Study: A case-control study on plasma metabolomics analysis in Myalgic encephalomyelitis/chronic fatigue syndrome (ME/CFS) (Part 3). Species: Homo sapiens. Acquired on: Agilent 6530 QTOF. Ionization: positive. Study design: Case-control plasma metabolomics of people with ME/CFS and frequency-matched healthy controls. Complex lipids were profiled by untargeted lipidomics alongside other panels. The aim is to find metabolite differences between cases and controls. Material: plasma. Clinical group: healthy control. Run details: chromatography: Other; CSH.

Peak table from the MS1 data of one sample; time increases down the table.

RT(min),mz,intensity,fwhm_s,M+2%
9.74,900.790,4.7e3,14,-
9.74,559.949,3.7e3,48,-
9.74,730.648,3.3e3,6,-
9.75,772.696,8.9e3,7,-
9.75,912.797,8.3e3,11,-
9.75,808.752,6.2e3,5,-
9.76,938.813,8.0e3,8,-
9.76,891.688,2.8e3,11,44
9.76,136.069,2.6e3,6,-
9.76,766.586,2.2e3,5,-
9.76,194.119,4.7e3,12,-
9.76,153.138,4.3e3,10,-
9.76,917.699,3.3e3,8,-
9.77,551.929,4.2e3,35,-
9.77,888.782,3.2e3,3,-
9.77,962.808,2.8e3,4,-
9.78,925.759,8.8e3,3,-
9.78,924.005,2.8e3,8,-
9.78,254.823,2.2e3,16,-
9.79,533.900,2.5e3,5,-
9.80,953.831,7.0e3,8,-
9.80,939.816,5.2e3,8,-
9.80,976.830,4.6e3,6,-
9.80,269.252,2.8e3,6,-
9.80,254.242,2.4e3,5,-
9.81,962.818,4.3e3,4,-
9.81,951.756,3.6e3,4,-
9.81,368.422,2.3e3,5,-
9.81,159.028,2.5e3,9,-
9.82,258.100,3.2e3,18,-
9.82,281.160,2.2e3,5,-
9.84,1030.877,7.3e3,7,29
9.84,255.235,7.0e3,29,-
9.84,300.288,6.3e3,123,-
9.84,951.745,6.1e3,6,-
9.84,974.802,4.5e3,7,-
9.84,833.738,3.3e3,9,-
9.84,254.245,3.2e3,7,-
9.84,368.272,2.9e3,5,-
9.84,1002.841,2.7e3,4,-
9.84,983.869,2.5e3,3,-
9.84,988.824,2.2e3,8,-
9.85,206.088,3.8e3,7,-
9.85,994.861,2.5e3,6,-
9.85,265.143,2.2e3,5,-
9.85,1007.882,2.7e3,4,-
9.86,973.798,5.3e3,8,-
9.86,194.116,3.7e3,4,-
9.86,778.643,2.8e3,6,-
9.87,832.737,4.6e3,9,-
9.87,352.110,2.3e3,14,-
9.87,778.617,2.3e3,4,-
9.88,592.955,3.3e3,7,-
9.88,863.716,2.5e3,5,-
9.89,972.799,4.4e3,6,-
9.89,523.888,2.8e3,9,-
9.89,151.098,2.8e3,16,-
9.89,560.953,2.4e3,8,-
9.90,426.199,4.8e3,17,-
9.90,435.317,3.8e3,9,-
9.90,178.115,2.2e3,4,-
9.90,717.630,3.2e3,6,-
9.90,930.825,3.1e3,6,-
9.90,721.583,2.3e3,3,-
9.90,254.823,2.3e3,14,-
9.91,771.678,5.6e3,6,-
9.91,136.064,2.7e3,3,-
9.91,214.088,2.2e3,4,-
9.92,742.635,8.2e3,6,-
9.92,256.237,2.5e3,5,-
9.92,944.857,2.2e3,4,-
9.93,756.665,8.4e3,6,-
9.93,860.755,5.4e3,3,-
9.94,770.681,8.3e3,6,-
9.94,228.103,3.5e3,4,-
9.94,167.152,2.6e3,14,-
9.94,134.098,2.6e3,21,-
9.95,153.136,4.2e3,12,-
9.95,908.773,3.7e3,6,-
9.95,735.548,3.0e3,5,-
9.95,165.113,2.8e3,24,-
9.95,664.460,2.7e3,3,-
9.95,544.922,2.3e3,18,-
9.95,323.197,2.2e3,4,-
9.96,258.096,2.9e3,4,-
9.96,159.031,2.5e3,9,-
9.97,939.813,3.1e3,6,-
9.97,198.862,2.5e3,12,-
9.98,864.798,7.0e3,6,27
9.98,908.766,3.3e3,5,-
9.98,523.881,3.3e3,40,-
9.99,390.284,4.5e3,19,-
9.99,206.092,3.5e3,4,-
10.00,706.648,6.3e3,6,29
10.00,978.842,6.2e3,6,-
10.00,720.657,5.0e3,3,-
10.00,352.248,4.6e3,35,-
10.00,879.817,2.5e3,4,-
10.00,214.090,2.5e3,5,-
10.00,768.700,2.3e3,6,-
